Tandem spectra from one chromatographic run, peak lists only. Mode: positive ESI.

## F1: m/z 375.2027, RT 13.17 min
<moz>95.0517 292.2014 302.1901 83.0479 293.1896 209.1296 285.1711 269.2067 201.1286 149.0853</moz>
<ab>100 99 92 75 51 43 42 40 38 37</ab>

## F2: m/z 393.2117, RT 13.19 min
<moz>376.2628 201.1241 191.1440 377.2637 297.1656 95.0515 219.1343 175.1466 255.1615 133.1001</moz>
<ab>100 33 31 30 27 26 22 19 14 13</ab>

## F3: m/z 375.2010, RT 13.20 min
<moz>95.0487 83.0490 201.1286 191.1430 315.1974 113.0956 233.1482 292.2075 133.1004 302.1833</moz>
<ab>100 51 50 22 20 16 16 14 13 12</ab>

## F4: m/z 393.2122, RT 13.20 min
<moz>376.2595 219.1398 191.1434 297.1734 201.1270 377.2621 95.0500 133.0999 119.0831 315.2038</moz>
<ab>100 63 58 46 42 38 31 30 19 16</ab>

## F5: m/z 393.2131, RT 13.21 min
<moz>376.2610 191.1431 219.1393 201.1301 133.0984 95.0484 297.1678 175.1466 377.2731 119.0837</moz>
<ab>100 91 71 55 48 45 42 29 28 27</ab>

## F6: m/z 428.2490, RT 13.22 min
<moz>201.1262 297.1767 191.1422 219.1394 95.0495 315.1951 375.2183 113.0978 237.1481 175.1491</moz>
<ab>100 59 48 39 38 34 30 29 27 22</ab>

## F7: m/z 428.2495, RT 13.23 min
<moz>201.1280 297.1726 95.0486 191.1458 113.0968 219.1392 315.1946 375.2177 237.1520 133.1019</moz>
<ab>100 69 67 63 61 61 47 41 35 30</ab>

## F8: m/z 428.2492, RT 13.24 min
<moz>297.1741 201.1293 95.0485 219.1386 191.1414 113.0953 375.2191 315.1918 237.1482 175.1483</moz>
<ab>100 90 87 62 60 59 51 49 40 38</ab>

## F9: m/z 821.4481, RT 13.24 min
<moz>375.2171 393.2217 297.1752 376.2145 309.1712 113.0969 357.2029 201.1331 315.1978 333.2062</moz>
<ab>100 50 49 32 20 19 18 16 16 16</ab>

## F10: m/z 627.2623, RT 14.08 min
<moz>265.1828 494.2573 433.2617 137.0576</moz>
<ab>100 92 88 80</ab>

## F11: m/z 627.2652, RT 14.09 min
<moz>147.9728 404.2592 596.2934 333.1794</moz>
<ab>100 79 79 63</ab>

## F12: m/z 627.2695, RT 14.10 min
<moz>627.2816</moz>
<ab>100</ab>

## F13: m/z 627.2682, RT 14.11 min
<moz>555.2059 529.9729</moz>
<ab>100 81</ab>

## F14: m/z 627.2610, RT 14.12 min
<moz>233.1711 574.4024</moz>
<ab>100 91</ab>

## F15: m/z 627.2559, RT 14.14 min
<moz>404.1939 479.1868 625.2758</moz>
<ab>100 86 70</ab>

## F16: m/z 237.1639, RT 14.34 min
<moz>109.1012 69.0696 67.0533 81.0685 123.1170 93.0686 151.1147 109.0656 105.0697 159.1155</moz>
<ab>100 26 22 21 21 11 10 10 8 8</ab>

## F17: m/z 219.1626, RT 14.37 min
<moz>109.1013 81.0689 67.0523 119.0856 95.0856 93.0680 110.1048 107.0844 105.0688 123.1166</moz>
<ab>100 43 36 29 23 17 16 16 14 9</ab>

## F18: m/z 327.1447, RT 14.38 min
<moz>231.0661 245.0827 83.0117 271.0957 69.0694 227.0668 225.0874 253.0858 309.1482 257.0765</moz>
<ab>100 30 25 21 20 15 15 15 14 13</ab>

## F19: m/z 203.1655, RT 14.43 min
<moz>105.0688 81.0702 119.0852 147.1162 95.0880 109.1009 107.0845 133.0999 91.0553 93.0685</moz>
<ab>100 73 68 53 40 39 37 36 27 26</ab>

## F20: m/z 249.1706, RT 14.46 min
<moz>189.1644 119.0856 107.0862 81.0692 161.1317 95.0847 105.0705 133.1004 93.0687 147.1149</moz>
<ab>100 78 77 58 55 54 50 35 33 26</ab>

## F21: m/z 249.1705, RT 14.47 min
<moz>189.1630 107.0855 119.0866 105.0710 81.0697 133.0994 161.1323 95.0877 93.0700 147.1156</moz>
<ab>100 78 77 48 40 32 32 27 25 22</ab>

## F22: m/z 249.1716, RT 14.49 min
<moz>107.0843 119.0859 189.1643 105.0699 95.0866 81.0685 133.1008 161.1352 93.0699 91.0563</moz>
<ab>100 79 76 50 48 46 45 40 28 20</ab>

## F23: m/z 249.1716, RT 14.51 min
<moz>107.0852 189.1641 105.0694 119.0854 81.0689 133.1029 95.0849 161.1336 113.0580 79.0530</moz>
<ab>100 87 79 78 70 51 42 41 31 26</ab>

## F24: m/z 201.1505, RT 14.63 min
<moz>145.1009 105.0713 91.0563 159.1179 146.1063 147.1137 107.0861 109.1021 130.0780 119.0833</moz>
<ab>100 40 30 19 16 15 14 14 13 13</ab>

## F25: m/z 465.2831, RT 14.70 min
<moz>233.1510 234.1549 95.0835 121.0990 133.1018 105.0686 173.1390 119.0927 111.0421 215.1362</moz>
<ab>100 12 10 10 9 9 9 9 8 8</ab>

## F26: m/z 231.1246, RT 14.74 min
<moz>107.0860 93.0697 95.0856 91.0537 79.0535 67.0541 105.0695 81.0698 111.0432 131.0847</moz>
<ab>100 89 74 71 65 64 61 61 43 42</ab>

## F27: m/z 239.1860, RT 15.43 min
<moz>81.0700 135.1182 105.0706 119.0855 109.1015 79.0552 107.0864 95.0865 93.0711 147.1127</moz>
<ab>100 94 80 68 36 30 28 25 24 20</ab>

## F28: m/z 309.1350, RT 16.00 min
<moz>240.0775 241.0849 281.1469 229.0863 215.0661 282.1527 95.0888 173.1399 227.0856 251.1702</moz>
<ab>100 22 14 12 9 8 7 6 6 6</ab>

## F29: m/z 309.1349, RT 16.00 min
<moz>240.0785 281.1544 241.0854 212.0781 95.0840 83.0101 240.1522 197.0565 266.0913 229.0910</moz>
<ab>100 24 20 8 8 7 6 6 6 5</ab>

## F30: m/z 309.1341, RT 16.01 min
<moz>240.0782 241.0850 281.1550 212.0797 83.0092 228.0782 263.1319 230.1014 242.0834 281.2171</moz>
<ab>100 24 19 14 6 5 5 4 4 4</ab>

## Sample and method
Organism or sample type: Eremophila latrobei
Mass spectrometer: micrOTOF-Q II
This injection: material: leaf extract; phylogenetic clade: h10; setting: eremean
Project: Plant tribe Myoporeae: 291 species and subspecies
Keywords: Eremophila, Scrophulariaceae, Myoporeae, diterpenoid, serrulatane, viscidane
Repository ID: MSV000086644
